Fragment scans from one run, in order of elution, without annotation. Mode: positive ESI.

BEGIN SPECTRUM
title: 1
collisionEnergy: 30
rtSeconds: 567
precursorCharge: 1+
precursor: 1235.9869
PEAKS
147.3949 ... 65; 184.0741 ... 100;
193.7169 ... 63; 198.6416 ... 64;
224.3300 ... 77; 241.5621 ... 58;
309.7461 ... 58; 409.2303 ... 66
END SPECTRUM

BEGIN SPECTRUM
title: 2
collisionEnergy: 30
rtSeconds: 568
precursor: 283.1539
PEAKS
50.2068 ... 88; 51.7524 ... 91;
59.1145 ... 93; 69.9393 ... 100;
112.7355 ... 95; 125.8605 ... 94
END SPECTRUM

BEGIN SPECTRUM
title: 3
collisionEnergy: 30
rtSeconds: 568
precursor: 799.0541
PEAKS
86.0964 ... 8; 146.9823 ... 10;
184.0731 ... 100; 524.0534 ... 7;
607.4693 ... 9; 645.4847 ... 7
END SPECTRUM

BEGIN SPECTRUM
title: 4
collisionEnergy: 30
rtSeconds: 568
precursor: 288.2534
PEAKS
66.9204 ... 39; 87.0967 ... 38;
88.0754 ... 62; 106.0861 ... 100;
129.8710 ... 43; 175.8649 ... 44
END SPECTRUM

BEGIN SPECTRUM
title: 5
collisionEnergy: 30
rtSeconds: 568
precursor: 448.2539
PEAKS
52.3501 ... 94; 63.5864 ... 93;
69.4624 ... 100; 76.6000 ... 92;
83.1242 ... 84; 89.2838 ... 73;
139.0399 ... 82; 204.7820 ... 91;
244.7157 ... 83
END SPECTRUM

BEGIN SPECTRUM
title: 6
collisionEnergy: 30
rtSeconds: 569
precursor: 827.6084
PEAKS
146.9816 ... 49; 184.0730 ... 10;
339.2908 ... 5; 467.2574 ... 2;
487.2205 ... 3; 623.5052 ... 8;
645.4852 ... 100; 769.4769 ... 25
END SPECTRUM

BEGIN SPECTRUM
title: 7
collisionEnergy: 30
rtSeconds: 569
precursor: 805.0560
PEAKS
86.0961 ... 5; 124.9997 ... 2;
146.9820 ... 3; 184.0731 ... 100;
621.4754 ... 2
END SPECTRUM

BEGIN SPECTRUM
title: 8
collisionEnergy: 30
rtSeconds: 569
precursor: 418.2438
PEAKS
75.7834 ... 87; 198.7726 ... 88;
201.6323 ... 81; 223.0539 ... 100
END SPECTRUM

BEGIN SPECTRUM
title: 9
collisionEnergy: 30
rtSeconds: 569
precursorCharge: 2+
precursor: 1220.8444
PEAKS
184.0731 ... 100; 371.2708 ... 4;
504.3451 ... 10; 524.3160 ... 12;
623.5045 ... 5; 645.4859 ... 30;
646.4882 ... 14; 769.4811 ... 13;
770.4805 ... 11; 806.5675 ... 14;
807.5752 ... 8; 828.5488 ... 22;
829.5511 ... 14; 1691.8468 ... 4
END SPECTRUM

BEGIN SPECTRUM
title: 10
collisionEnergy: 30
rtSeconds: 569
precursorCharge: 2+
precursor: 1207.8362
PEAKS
184.0731 ... 100; 340.8525 ... 7;
344.1324 ... 8; 524.3135 ... 14;
619.4728 ... 14; 645.4811 ... 19;
769.4697 ... 8; 802.5370 ... 7;
806.5707 ... 6; 828.5501 ... 12
END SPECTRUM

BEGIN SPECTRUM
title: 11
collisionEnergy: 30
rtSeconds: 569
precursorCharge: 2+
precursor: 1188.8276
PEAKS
184.0734 ... 100; 277.9255 ... 36;
678.6562 ... 41; 1460.2438 ... 39;
1622.2236 ... 57
END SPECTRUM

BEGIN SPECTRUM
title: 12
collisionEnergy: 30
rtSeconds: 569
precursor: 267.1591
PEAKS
50.4233 ... 87; 51.2485 ... 91;
55.1037 ... 88; 57.8710 ... 82;
62.7679 ... 75; 249.7035 ... 100
END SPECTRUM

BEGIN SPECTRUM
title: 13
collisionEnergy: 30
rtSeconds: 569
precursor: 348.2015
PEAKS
53.9734 ... 70; 64.8866 ... 73;
169.0856 ... 100; 180.0065 ... 64
END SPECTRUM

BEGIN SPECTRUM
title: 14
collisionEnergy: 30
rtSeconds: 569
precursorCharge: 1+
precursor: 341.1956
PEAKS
66.9218 ... 92; 72.4060 ... 98;
75.4095 ... 93; 83.3769 ... 98;
88.8750 ... 100; 143.7024 ... 100
END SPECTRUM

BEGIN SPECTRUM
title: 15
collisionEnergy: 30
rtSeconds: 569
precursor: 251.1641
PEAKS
50.0217 ... 100; 54.7702 ... 90;
72.7340 ... 95
END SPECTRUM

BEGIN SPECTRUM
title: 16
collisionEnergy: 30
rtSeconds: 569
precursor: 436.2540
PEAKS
66.0439 ... 95; 84.4689 ... 96;
98.0260 ... 91; 209.3506 ... 100
END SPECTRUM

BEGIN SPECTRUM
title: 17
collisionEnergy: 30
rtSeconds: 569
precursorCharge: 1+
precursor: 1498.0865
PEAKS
184.0731 ... 100; 320.7388 ... 8;
485.8838 ... 8; 761.3290 ... 7
END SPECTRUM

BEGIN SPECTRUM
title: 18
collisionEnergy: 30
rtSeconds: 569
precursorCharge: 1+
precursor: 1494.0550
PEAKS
184.0733 ... 100; 313.2151 ... 9;
391.3544 ... 10; 393.1734 ... 9;
618.0449 ... 10; 1060.9916 ... 11
END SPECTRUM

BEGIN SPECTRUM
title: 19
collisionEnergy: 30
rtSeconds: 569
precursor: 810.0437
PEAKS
86.0962 ... 4; 124.9996 ... 3;
184.0732 ... 100; 185.0765 ... 35;
186.0775 ... 25; 187.0808 ... 3
END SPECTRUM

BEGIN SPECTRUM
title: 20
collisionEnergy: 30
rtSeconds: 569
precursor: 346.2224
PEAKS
58.7862 ... 79; 63.7485 ... 78;
81.8814 ... 83; 87.5189 ... 71;
107.1033 ... 84; 138.3868 ... 78;
280.7608 ... 75; 299.4481 ... 100
END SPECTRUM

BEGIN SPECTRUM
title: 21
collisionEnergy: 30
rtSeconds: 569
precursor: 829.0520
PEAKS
146.9816 ... 70; 184.0729 ... 3;
339.2888 ... 7; 487.2209 ... 4;
623.5031 ... 9; 624.5040 ... 4;
645.4852 ... 100; 646.4884 ... 45;
769.4772 ... 26; 770.4803 ... 14
END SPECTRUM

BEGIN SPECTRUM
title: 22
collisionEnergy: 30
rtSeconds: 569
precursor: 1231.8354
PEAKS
141.9725 ... 14; 146.9819 ... 39;
304.9980 ... 15; 378.0485 ... 14;
645.4849 ... 100; 646.4908 ... 41;
769.4799 ... 48; 828.5519 ... 34;
829.5568 ... 17
END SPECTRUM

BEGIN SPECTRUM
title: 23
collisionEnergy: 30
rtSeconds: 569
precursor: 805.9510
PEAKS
86.0963 ... 3; 184.0733 ... 100
END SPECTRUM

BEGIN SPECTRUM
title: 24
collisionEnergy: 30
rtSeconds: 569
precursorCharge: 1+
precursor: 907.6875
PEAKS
155.5436 ... 23; 176.3525 ... 25;
184.0738 ... 100; 198.8606 ... 24;
357.7486 ... 27
END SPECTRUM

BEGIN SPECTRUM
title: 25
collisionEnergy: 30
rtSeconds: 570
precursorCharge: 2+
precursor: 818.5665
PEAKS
184.0731 ... 100; 185.0771 ... 3;
524.3142 ... 5; 525.3208 ... 3;
645.4807 ... 8; 646.4868 ... 8;
647.4886 ... 2; 769.4757 ... 3;
770.4835 ... 5; 818.5692 ... 2;
828.5554 ... 3; 829.5561 ... 4
END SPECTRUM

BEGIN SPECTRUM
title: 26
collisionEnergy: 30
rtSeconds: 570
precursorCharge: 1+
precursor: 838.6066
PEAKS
88.0203 ... 9; 140.9466 ... 9;
184.0731 ... 100; 654.4716 ... 9
END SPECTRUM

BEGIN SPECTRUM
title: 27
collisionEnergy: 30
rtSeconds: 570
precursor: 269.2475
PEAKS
51.4949 ... 91; 67.8325 ... 84;
103.1651 ... 100; 116.1982 ... 87;
123.0799 ... 83
END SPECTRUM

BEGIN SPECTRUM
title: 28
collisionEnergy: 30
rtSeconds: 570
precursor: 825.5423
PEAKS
184.0736 ... 40; 239.7264 ... 31;
445.2719 ... 26; 504.3452 ... 82;
524.3138 ... 100; 800.6595 ... 24
END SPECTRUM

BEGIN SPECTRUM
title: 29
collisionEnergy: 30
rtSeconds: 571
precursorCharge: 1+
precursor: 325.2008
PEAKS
55.0302 ... 93; 85.3504 ... 100
END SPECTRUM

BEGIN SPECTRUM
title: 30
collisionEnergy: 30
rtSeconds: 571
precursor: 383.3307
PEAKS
53.2272 ... 33; 58.7461 ... 34;
95.1018 ... 34; 244.3753 ... 31;
342.9691 ... 31; 383.3282 ... 100
END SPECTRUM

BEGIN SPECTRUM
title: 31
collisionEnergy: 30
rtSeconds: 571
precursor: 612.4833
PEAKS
75.5903 ... 100; 89.7552 ... 87;
96.6573 ... 76; 209.4104 ... 97;
395.6473 ... 91
END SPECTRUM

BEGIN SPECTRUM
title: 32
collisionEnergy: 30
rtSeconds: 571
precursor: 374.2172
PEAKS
52.7125 ... 91; 57.9227 ... 80;
62.3815 ... 98; 169.6847 ... 100;
213.1608 ... 79
END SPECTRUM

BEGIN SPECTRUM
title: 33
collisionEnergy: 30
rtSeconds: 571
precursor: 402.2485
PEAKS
105.0919 ... 91; 111.9511 ... 100;
127.0891 ... 97; 150.8372 ... 93;
157.9369 ... 89; 195.8503 ... 84
END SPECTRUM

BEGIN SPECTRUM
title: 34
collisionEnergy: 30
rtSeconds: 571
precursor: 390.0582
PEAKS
71.0963 ... 89; 122.6794 ... 96;
228.4790 ... 92; 254.0688 ... 100
END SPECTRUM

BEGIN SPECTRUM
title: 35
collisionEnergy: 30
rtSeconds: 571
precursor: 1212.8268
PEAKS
184.0720 ... 83; 212.8105 ... 83;
429.7350 ... 78; 524.3149 ... 84;
681.1425 ... 100
END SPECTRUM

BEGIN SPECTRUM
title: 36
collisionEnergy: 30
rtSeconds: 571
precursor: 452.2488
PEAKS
87.1016 ... 100; 209.9950 ... 86;
266.3283 ... 91; 299.9255 ... 88;
307.8947 ... 95
END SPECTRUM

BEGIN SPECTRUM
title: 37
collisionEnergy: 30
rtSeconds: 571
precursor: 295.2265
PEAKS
57.4237 ... 87; 58.6012 ... 90;
91.7353 ... 85; 101.5855 ... 100;
292.0789 ... 92
END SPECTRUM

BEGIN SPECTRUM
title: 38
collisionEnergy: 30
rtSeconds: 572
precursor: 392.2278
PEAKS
71.0854 ... 19; 149.0234 ... 100;
150.0266 ... 41; 319.2766 ... 10;
333.7624 ... 10
END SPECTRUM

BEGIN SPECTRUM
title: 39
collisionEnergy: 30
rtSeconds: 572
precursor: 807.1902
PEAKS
86.0963 ... 3; 184.0734 ... 100;
185.0765 ... 4
END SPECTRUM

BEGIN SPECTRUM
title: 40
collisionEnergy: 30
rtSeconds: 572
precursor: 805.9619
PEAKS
86.0963 ... 3; 184.0733 ... 100
END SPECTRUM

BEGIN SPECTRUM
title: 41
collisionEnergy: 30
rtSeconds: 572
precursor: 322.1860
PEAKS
58.8714 ... 85; 58.9718 ... 90;
63.2095 ... 95; 127.5757 ... 100;
157.7842 ... 98; 197.6809 ... 95
END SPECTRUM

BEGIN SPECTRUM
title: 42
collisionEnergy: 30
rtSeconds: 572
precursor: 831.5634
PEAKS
146.9822 ... 24; 184.0733 ... 100;
524.8632 ... 6; 646.4931 ... 8;
647.4974 ... 24; 648.4991 ... 24;
772.4906 ... 8; 831.5582 ... 7
END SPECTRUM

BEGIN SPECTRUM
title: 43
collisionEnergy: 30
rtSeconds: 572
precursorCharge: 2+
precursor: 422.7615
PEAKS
127.6827 ... 42; 202.4787 ... 42;
220.7357 ... 41; 341.1790 ... 100;
528.9255 ... 37; 738.3317 ... 42
END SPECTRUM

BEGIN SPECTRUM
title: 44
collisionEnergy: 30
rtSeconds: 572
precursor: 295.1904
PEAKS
80.7921 ... 100; 106.8057 ... 92;
107.2750 ... 83; 117.6911 ... 96;
162.7077 ... 79
END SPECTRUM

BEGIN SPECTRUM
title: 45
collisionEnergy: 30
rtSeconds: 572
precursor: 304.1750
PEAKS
54.4984 ... 91; 58.5367 ... 95;
58.8334 ... 81; 59.7736 ... 98;
65.1403 ... 91; 89.8782 ... 81;
180.4086 ... 82; 215.1853 ... 100
END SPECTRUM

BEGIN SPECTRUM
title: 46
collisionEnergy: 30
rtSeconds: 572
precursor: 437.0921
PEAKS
50.8952 ... 97; 53.2521 ... 98;
77.3317 ... 100; 172.6322 ... 95;
191.4553 ... 88; 350.9493 ... 93
END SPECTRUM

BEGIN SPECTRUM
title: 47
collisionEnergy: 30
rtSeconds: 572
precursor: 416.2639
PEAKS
60.8661 ... 83; 68.2029 ... 97;
68.6685 ... 81; 97.9242 ... 90;
106.7294 ... 100; 255.6991 ... 96
END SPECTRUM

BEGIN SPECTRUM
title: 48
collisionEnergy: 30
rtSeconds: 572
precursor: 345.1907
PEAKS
52.8855 ... 100; 79.8535 ... 95;
98.3669 ... 97; 110.9042 ... 93;
173.6874 ... 89
END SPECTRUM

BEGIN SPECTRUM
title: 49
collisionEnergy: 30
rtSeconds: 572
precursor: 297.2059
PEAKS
83.9371 ... 90; 169.9545 ... 100;
242.8178 ... 81; 248.8021 ... 92;
279.2328 ... 87
END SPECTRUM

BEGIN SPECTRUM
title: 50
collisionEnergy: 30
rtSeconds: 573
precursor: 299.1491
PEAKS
59.3809 ... 95; 60.3294 ... 90;
81.2223 ... 100; 185.5014 ... 83;
200.5161 ... 90; 286.8811 ... 86
END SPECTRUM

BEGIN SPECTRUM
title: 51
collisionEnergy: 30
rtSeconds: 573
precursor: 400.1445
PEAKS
63.3406 ... 100; 133.0770 ... 98;
164.4123 ... 97
END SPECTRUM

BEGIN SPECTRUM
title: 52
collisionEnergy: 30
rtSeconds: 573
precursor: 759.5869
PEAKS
86.0962 ... 3; 127.9888 ... 3;
184.0731 ... 100; 185.0766 ... 34;
186.0772 ... 25; 570.5454 ... 6
END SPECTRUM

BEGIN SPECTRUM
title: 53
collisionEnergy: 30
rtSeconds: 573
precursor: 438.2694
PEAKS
94.3531 ... 90; 107.6377 ... 92;
110.5981 ... 86; 157.7061 ... 89;
193.9743 ... 94; 239.1461 ... 100
END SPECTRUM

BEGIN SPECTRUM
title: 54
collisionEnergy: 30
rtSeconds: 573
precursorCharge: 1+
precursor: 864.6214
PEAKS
184.0731 ... 100; 806.5716 ... 6
END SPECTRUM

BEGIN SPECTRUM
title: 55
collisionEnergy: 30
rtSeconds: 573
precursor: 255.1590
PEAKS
50.9446 ... 88; 59.9158 ... 71;
62.7100 ... 69; 62.9039 ... 71;
81.8639 ... 73; 84.3716 ... 71;
88.6720 ... 65; 115.4409 ... 91;
136.1957 ... 100; 213.4220 ... 77
END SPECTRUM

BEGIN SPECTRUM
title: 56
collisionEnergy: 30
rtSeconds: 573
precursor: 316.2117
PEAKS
57.4871 ... 64; 61.8036 ... 65;
62.3134 ... 76; 63.7322 ... 65;
71.4440 ... 69; 135.2370 ... 64;
243.2316 ... 66; 266.5735 ... 57;
316.2139 ... 100
END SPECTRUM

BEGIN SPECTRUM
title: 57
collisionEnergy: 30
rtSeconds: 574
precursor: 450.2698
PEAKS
65.1467 ... 95; 195.4022 ... 100;
234.1556 ... 94; 288.5913 ... 95;
338.5413 ... 91; 361.3385 ... 88
END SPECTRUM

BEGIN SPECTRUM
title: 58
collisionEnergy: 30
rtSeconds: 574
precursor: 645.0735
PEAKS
89.0600 ... 100; 133.0859 ... 55;
258.6508 ... 44; 317.9529 ... 47
END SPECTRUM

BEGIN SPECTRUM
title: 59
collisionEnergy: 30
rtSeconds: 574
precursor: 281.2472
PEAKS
70.4952 ... 72; 76.0649 ... 79;
86.7430 ... 100; 267.9922 ... 88
END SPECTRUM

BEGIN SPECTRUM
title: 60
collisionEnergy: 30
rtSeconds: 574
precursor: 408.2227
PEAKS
68.4681 ... 95; 157.8439 ... 93;
201.6974 ... 91; 283.5032 ... 100
END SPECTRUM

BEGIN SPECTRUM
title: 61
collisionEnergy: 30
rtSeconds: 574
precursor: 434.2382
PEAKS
60.8589 ... 90; 66.1300 ... 91;
78.1898 ... 80; 89.1998 ... 87;
164.5451 ... 100; 187.2395 ... 93;
250.6110 ... 99; 253.3471 ... 92
END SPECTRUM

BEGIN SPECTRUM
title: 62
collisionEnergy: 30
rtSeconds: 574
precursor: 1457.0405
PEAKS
184.0734 ... 100; 185.0775 ... 8;
357.3587 ... 8; 509.9303 ... 8;
1254.6956 ... 8
END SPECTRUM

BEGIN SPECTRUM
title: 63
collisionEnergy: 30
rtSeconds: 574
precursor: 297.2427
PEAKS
53.3080 ... 99; 98.4916 ... 100;
205.3638 ... 100; 218.4030 ... 100
END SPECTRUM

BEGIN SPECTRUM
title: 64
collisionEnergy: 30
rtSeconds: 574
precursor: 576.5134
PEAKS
90.1097 ... 76; 104.1238 ... 73;
108.9795 ... 76; 123.0508 ... 74;
563.3212 ... 100
END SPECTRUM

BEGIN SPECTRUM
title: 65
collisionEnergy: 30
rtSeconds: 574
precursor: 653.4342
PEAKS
79.3980 ... 100; 181.8335 ... 89;
518.9225 ... 86
END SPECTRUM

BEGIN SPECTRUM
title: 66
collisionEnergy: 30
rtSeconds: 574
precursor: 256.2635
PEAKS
56.3221 ... 23; 60.6946 ... 26;
93.2310 ... 27; 98.9765 ... 22;
256.2642 ... 100
END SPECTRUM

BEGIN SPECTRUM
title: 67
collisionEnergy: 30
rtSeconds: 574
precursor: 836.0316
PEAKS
132.0856 ... 18; 184.0737 ... 100;
185.0779 ... 27; 504.3432 ... 29;
524.3149 ... 50; 525.3170 ... 43
END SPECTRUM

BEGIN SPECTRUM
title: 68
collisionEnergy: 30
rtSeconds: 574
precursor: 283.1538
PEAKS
75.9035 ... 93; 78.2472 ... 91;
81.6189 ... 100; 137.2475 ... 97;
181.1258 ... 100
END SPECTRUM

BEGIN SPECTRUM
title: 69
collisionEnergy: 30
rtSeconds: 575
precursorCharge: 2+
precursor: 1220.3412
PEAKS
184.0731 ... 100; 185.0768 ... 6;
504.3445 ... 6; 524.3156 ... 17;
525.3190 ... 5; 645.4857 ... 25;
646.4937 ... 14; 647.4868 ... 4;
769.4778 ... 17; 770.4801 ... 10;
806.5773 ... 10; 807.5741 ... 8;
828.5504 ... 16; 829.5526 ... 14
END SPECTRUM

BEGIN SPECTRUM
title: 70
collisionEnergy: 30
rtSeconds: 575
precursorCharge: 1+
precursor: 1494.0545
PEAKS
184.0731 ... 100; 806.5640 ... 11
END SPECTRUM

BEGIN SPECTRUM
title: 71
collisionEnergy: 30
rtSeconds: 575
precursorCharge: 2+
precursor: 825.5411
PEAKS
184.0732 ... 79; 318.3945 ... 19;
504.3475 ... 86; 524.3154 ... 100;
525.3200 ... 27; 844.5158 ... 31
END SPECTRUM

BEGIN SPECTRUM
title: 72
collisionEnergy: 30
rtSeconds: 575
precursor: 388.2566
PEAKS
59.9187 ... 75; 61.3299 ... 84;
61.4054 ... 89; 73.4525 ... 86;
78.7503 ... 97; 253.7237 ... 85;
303.0526 ... 100
END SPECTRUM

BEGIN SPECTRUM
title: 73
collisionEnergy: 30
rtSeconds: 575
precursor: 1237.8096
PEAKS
184.0734 ... 100; 198.0893 ... 14;
212.1291 ... 11; 363.9899 ... 15;
504.3464 ... 38; 524.3162 ... 76;
525.3219 ... 13
END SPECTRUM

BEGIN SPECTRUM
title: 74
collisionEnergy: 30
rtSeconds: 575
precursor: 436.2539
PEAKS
97.0324 ... 82; 98.1228 ... 84;
117.8995 ... 81; 231.9496 ... 99;
286.7507 ... 100
END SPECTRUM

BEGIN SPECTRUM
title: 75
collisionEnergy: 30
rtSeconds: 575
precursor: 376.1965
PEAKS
82.1011 ... 96; 119.1604 ... 84;
183.0604 ... 85; 329.9746 ... 100
END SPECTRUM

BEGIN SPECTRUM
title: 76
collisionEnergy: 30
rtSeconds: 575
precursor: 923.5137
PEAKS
125.0001 ... 3; 184.0730 ... 100;
191.0372 ... 3; 300.0148 ... 9;
301.0118 ... 7; 524.3130 ... 11;
806.5654 ... 4; 911.5801 ... 4
END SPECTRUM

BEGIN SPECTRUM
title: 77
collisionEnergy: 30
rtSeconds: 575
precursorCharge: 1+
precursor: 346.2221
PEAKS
59.5716 ... 100; 164.1208 ... 93
END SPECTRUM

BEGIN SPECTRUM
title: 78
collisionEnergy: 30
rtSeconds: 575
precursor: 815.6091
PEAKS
166.9109 ... 22; 184.0732 ... 100;
472.0782 ... 17; 522.5602 ... 23
END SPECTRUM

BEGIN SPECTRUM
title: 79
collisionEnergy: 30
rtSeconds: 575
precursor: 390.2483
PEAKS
66.2497 ... 18; 69.6994 ... 19;
71.0858 ... 15; 103.2519 ... 15;
140.8326 ... 15; 149.0227 ... 100
END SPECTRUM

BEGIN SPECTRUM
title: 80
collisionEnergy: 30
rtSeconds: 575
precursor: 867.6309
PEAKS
97.1271 ... 23; 128.0444 ... 19;
159.6612 ... 18; 184.0733 ... 100
END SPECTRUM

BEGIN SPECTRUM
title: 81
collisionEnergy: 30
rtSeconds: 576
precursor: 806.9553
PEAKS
86.0963 ... 3; 184.0733 ... 100;
185.0765 ... 3
END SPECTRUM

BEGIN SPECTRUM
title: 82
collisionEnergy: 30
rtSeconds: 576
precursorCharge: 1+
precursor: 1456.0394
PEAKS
184.0730 ... 100; 621.8777 ... 7;
1012.6636 ... 8
END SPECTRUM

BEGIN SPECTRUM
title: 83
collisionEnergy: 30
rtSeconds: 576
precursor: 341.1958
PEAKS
62.2742 ... 81; 64.6928 ... 81;
78.2241 ... 87; 91.5150 ... 93;
151.2232 ... 82; 245.3775 ... 100
END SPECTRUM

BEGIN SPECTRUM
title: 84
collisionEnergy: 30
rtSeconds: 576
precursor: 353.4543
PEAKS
55.3125 ... 96; 60.4140 ... 93;
73.0380 ... 90; 75.7518 ... 100;
118.2999 ... 96; 235.7428 ... 98;
333.9485 ... 96
END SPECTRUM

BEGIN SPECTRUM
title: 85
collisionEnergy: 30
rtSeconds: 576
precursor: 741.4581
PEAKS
114.0885 ... 100; 279.8551 ... 91;
399.3241 ... 85; 522.4172 ... 74;
652.8910 ... 80
END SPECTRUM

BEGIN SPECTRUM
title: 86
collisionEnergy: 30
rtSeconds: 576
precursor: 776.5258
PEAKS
133.0873 ... 47; 153.1405 ... 39;
184.0732 ... 100; 351.2910 ... 91;
635.5046 ... 59; 769.0255 ... 43
END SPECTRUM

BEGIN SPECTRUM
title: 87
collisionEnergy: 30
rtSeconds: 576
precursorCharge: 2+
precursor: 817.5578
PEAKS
184.0523 ... 4; 184.0732 ... 100;
185.0767 ... 4; 504.3385 ... 4;
524.3140 ... 9; 601.5188 ... 4;
634.4919 ... 11; 645.4865 ... 17;
646.4846 ... 10; 769.4850 ... 9;
770.4838 ... 5; 817.5577 ... 7;
828.5533 ... 9; 829.5468 ... 5
END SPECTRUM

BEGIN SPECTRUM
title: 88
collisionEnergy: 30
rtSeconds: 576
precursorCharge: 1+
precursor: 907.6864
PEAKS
123.1338 ... 54; 184.0736 ... 100;
540.6095 ... 52; 775.7460 ... 46
END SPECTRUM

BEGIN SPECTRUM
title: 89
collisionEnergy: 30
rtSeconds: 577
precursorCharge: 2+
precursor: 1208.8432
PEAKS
184.0732 ... 100; 185.0784 ... 6;
198.0906 ... 7; 502.3273 ... 11;
524.3098 ... 11; 621.4910 ... 9;
645.4856 ... 17; 646.4952 ... 8;
769.4749 ... 15; 804.5457 ... 7;
805.5265 ... 7; 806.5682 ... 11;
828.5500 ... 19; 829.5397 ... 7
END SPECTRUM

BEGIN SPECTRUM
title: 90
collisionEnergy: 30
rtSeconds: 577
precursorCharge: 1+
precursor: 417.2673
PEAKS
56.3354 ... 100; 85.1153 ... 80;
100.5321 ... 83; 330.2353 ... 86
END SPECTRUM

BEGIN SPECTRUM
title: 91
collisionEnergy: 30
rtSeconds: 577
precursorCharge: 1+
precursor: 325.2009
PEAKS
142.0091 ... 100
END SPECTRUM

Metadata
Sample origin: Caenorhabditis elegans
Instrument: Thermo Orbitrap ID-X Tribrid
Run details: time: day 1 adult; method: positive mode lipidomics, C18; medium: NGM plates with OP50, 51 mM NaCl; genotype: osm-8(dr170) ptr-23(dr180) double mutant; material: whole worms (day 1 adults); sample source: C.Elegans tissue
Project: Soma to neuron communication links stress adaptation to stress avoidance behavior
